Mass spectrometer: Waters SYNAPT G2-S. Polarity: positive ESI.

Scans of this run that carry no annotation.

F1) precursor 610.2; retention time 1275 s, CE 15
73.0	13
147.1	17
221.1	56
267.0	85
281.0	59
282.0	14
355.1	100
356.1	51
357.1	17
401.0	18

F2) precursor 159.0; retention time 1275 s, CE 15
53.5	42
72.0	42
93.0	70
101.0	79
105.0	48
113.1	44
117.0	66
119.0	44
125.9	100
129.8	42

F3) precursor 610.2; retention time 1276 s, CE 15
147.1	20
221.1	30
267.0	56
281.0	34
281.0	16
282.0	9
355.1	100
356.1	33
401.0	15
610.2	19

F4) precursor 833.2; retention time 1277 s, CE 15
147.1	20
221.1	92
267.0	25
281.0	100
283.0	31
355.0	25
355.1	48
356.1	72
707.6	25
833.2	45

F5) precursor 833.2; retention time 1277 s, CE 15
221.1	57
267.0	90
281.0	23
281.0	66
341.0	43
355.1	100
355.1	64
356.1	75
357.1	54
833.2	51

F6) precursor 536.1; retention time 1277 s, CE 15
147.1	33
154.5	18
184.7	15
207.0	21
249.0	23
281.0	100
282.0	18
283.0	17
327.0	18
415.0	16

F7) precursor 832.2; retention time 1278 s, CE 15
221.1	41
267.0	25
281.0	92
282.0	22
328.0	17
341.0	37
355.1	100
357.1	23
415.0	18
832.2	39

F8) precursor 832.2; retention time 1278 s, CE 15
149.0	20
221.1	45
267.0	27
281.0	66
282.0	22
341.0	39
355.1	100
356.1	40
357.1	22
832.2	42

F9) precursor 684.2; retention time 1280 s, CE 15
147.1	31
207.0	48
221.1	41
267.0	49
341.0	100
342.0	49
343.0	27
355.1	34
429.1	65
684.2	29

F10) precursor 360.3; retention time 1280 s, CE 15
58.4	6
62.5	8
91.1	7
128.4	5
193.4	4
250.3	7
268.3	23
269.3	8
308.8	5
360.3	100

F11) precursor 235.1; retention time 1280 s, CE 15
72.4	28
79.8	53
195.0	100
211.1	26

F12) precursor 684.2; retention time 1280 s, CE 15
147.1	21
207.0	24
221.1	43
281.0	27
341.0	100
355.1	21
401.0	23
429.1	45
430.1	29
684.2	36

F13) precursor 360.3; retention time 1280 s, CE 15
91.1	16
159.7	4
183.0	6
215.1	4
268.3	31
269.3	2
273.9	4
292.4	3
350.9	3
360.3	100

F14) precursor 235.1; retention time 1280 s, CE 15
157.0	100
161.3	48
217.0	52

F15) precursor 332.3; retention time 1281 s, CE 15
65.0	5
67.8	3
91.1	20
138.9	10
191.0	4
201.0	4
219.0	4
240.3	52
241.3	12
332.3	100

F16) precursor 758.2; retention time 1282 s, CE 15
147.1	19
221.1	25
267.0	20
281.0	100
282.0	24
283.0	15
341.0	48
415.0	21
429.1	22
503.1	18

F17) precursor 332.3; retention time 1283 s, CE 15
91.1	18
123.0	7
138.9	14
157.0	4
195.0	5
230.7	4
240.3	69
241.3	15
261.1	11
332.3	100

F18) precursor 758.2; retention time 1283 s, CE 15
207.0	11
221.1	25
281.0	100
282.0	18
283.0	13
327.0	17
341.0	23
342.0	14
429.1	18
758.2	17

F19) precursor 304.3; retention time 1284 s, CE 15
57.4	24
87.1	23
88.7	20
91.2	21
120.9	28
128.6	37
190.7	25
212.2	69
215.8	22
304.3	100

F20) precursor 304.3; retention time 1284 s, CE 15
50.5	14
78.6	16
91.1	100
112.1	16
185.3	14
193.2	15
212.2	31
213.2	43
292.9	15
304.3	96

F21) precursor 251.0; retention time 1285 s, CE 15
52.4	71
72.2	75
81.9	87
102.7	71
114.6	71
120.9	100
161.1	75
174.5	72
193.9	99
207.4	82

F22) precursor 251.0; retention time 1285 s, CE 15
64.3	52
127.2	91
139.0	70
154.5	43
164.6	43
186.1	80
195.0	57
212.1	100
214.8	80
219.8	59

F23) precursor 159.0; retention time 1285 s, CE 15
52.2	90
54.0	100
57.7	81
95.6	100
100.9	82
105.6	94
116.8	94
118.5	96
130.2	89
145.5	100

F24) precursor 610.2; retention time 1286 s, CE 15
73.0	13
147.1	13
221.1	29
267.0	52
268.0	10
281.0	43
282.0	11
355.1	100
356.1	31
610.2	13

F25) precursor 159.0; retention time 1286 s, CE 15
85.0	100
87.0	93
107.1	54
111.0	54
124.2	86
142.2	92

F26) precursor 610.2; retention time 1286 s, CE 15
147.1	12
221.1	42
267.0	54
281.0	40
355.1	100
356.1	45
357.1	14
401.0	16
402.0	14
610.2	19

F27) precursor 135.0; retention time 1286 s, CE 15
54.3	80
54.8	66
78.5	73
79.5	67
82.6	69
89.9	100
92.1	66
105.8	68
111.6	95
130.6	64

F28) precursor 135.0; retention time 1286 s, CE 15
56.0	60
71.5	33
73.8	60
84.8	100
95.1	88
98.7	93
109.7	48
113.2	51
118.0	51

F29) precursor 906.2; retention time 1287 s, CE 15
221.1	60
281.0	75
341.0	82
342.0	31
343.0	33
355.1	70
356.1	47
357.1	27
429.1	100
906.2	29

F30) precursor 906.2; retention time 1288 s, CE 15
207.0	38
221.1	56
281.0	58
341.0	100
342.0	42
343.0	37
355.1	44
429.1	53
430.1	46
906.2	54

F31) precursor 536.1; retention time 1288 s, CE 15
106.8	14
281.0	100
282.0	12
282.0	16
327.0	18
346.5	11
394.5	10
403.5	12
415.4	12
416.0	12

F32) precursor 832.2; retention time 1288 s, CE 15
221.1	51
267.0	44
281.0	99
282.0	29
341.0	54
355.1	90
355.1	100
356.1	41
357.1	28
832.2	31

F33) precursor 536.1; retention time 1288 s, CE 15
147.1	20
221.1	15
249.0	13
265.0	12
281.0	100
282.0	42
283.0	17
327.0	46
342.0	11
415.0	19

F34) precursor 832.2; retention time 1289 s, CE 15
221.1	22
221.1	39
281.0	69
282.0	27
355.1	100
356.1	26
357.1	17
415.0	20
429.1	16
832.2	46

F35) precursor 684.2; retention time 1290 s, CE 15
147.1	21
207.0	37
221.1	19
267.0	20
281.0	18
341.0	100
342.0	25
355.1	19
429.1	50
684.2	25

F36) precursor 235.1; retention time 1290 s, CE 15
74.6	100
78.1	42
86.8	53
97.4	43
102.3	84
159.0	92
175.5	47
200.9	51
227.4	86
227.6	71

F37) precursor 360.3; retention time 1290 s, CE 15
91.1	19
98.0	3
268.3	45
269.3	12
277.0	4
279.1	13
283.8	6
284.4	6
318.3	4
360.3	100

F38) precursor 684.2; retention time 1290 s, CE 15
207.0	48
221.1	28
267.0	37
341.0	100
342.0	52
343.0	56
355.1	48
429.1	42
430.1	32
684.2	25

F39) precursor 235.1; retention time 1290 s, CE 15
79.4	39
184.9	100
196.0	50

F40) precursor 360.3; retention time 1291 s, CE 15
91.1	25
120.1	6
262.0	3
268.3	73
268.5	4
269.3	22
277.0	5
327.9	6
360.4	100

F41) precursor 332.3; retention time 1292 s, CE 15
70.1	5
91.1	26
123.0	4
131.2	4
138.9	9
191.0	4
240.3	57
241.3	10
261.1	4
332.3	100

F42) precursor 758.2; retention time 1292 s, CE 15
147.1	33
221.1	25
281.0	100
282.0	18
283.0	19
341.0	40
415.0	21
429.1	13
503.1	15
758.2	31

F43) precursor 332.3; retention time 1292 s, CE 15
91.1	34
123.0	3
138.9	8
159.0	3
191.0	6
195.0	4
240.3	51
241.3	15
261.1	12
332.3	100

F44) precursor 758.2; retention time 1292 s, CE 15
147.1	22
207.0	20
221.1	47
267.0	20
281.0	100
282.0	31
327.0	21
341.0	51
342.0	24
758.2	20

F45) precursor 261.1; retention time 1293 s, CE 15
59.1	85
61.8	63
65.7	63
91.7	100
118.0	62
145.8	94
151.4	86
208.7	96
209.4	78
260.7	70

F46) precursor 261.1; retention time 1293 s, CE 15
80.1	35
101.3	40
107.1	40
121.7	62
156.8	66
165.5	44
176.7	100
221.2	44
235.2	68
242.4	44

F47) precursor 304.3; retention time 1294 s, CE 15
91.1	28
131.4	16
173.9	20
177.5	21
212.2	55
234.8	22
239.0	18
261.9	16
291.0	28
304.3	100

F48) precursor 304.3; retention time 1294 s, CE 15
91.1	12
121.7	16
131.1	9
138.9	10
196.0	18
212.2	79
213.2	29
256.2	10
262.1	9
304.3	100

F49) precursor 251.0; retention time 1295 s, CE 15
81.2	70
90.3	65
93.4	62
107.3	61
118.5	64
121.4	74
134.5	89
180.5	60
204.0	61
215.6	100

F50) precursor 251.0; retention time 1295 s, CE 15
68.2	100
101.5	98
137.1	40
138.1	79
139.0	70
149.7	100
166.5	68
177.8	37
214.3	54
223.7	56

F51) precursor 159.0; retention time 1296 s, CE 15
53.2	40
60.1	53
66.4	56
72.3	40
76.3	40
110.7	100
115.0	42
122.9	58
125.5	39
143.0	32

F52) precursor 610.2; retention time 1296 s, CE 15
147.1	32
221.1	39
265.0	20
267.0	72
269.0	20
281.0	53
355.1	100
356.1	24
357.1	26
610.2	20

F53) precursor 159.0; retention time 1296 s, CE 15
88.0	78
101.0	100
108.5	52
157.0	97

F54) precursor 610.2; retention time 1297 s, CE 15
73.0	16
221.1	44
267.0	61
268.0	15
281.0	24
282.0	15
355.1	100
356.1	30
357.1	32
401.0	14

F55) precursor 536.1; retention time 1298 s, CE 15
73.0	15
147.1	30
180.9	21
281.0	32
281.0	100
282.0	31
283.0	27
327.0	31
360.0	21
442.8	37

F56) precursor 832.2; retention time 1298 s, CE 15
147.1	27
221.1	35
267.0	42
281.0	43
341.0	41
342.0	26
355.1	100
356.1	31
357.1	25
832.2	40

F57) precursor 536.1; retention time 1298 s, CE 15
103.1	14
147.1	25
207.0	14
265.0	40
281.0	100
282.0	73
283.0	14
327.0	53
359.6	13
504.1	20

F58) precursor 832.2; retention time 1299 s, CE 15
221.1	19
221.1	27
267.0	30
281.0	95
282.0	20
341.0	34
355.1	100
356.1	47
429.1	19
832.2	29

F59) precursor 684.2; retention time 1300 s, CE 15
207.0	38
221.1	44
267.0	31
341.0	100
342.0	40
343.0	26
355.1	33
429.1	69
430.1	38
684.2	37

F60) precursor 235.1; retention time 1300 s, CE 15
58.8	25
78.9	27
86.7	40
131.4	23
138.9	73
165.9	100
168.2	33
184.1	25
186.6	48
212.3	25
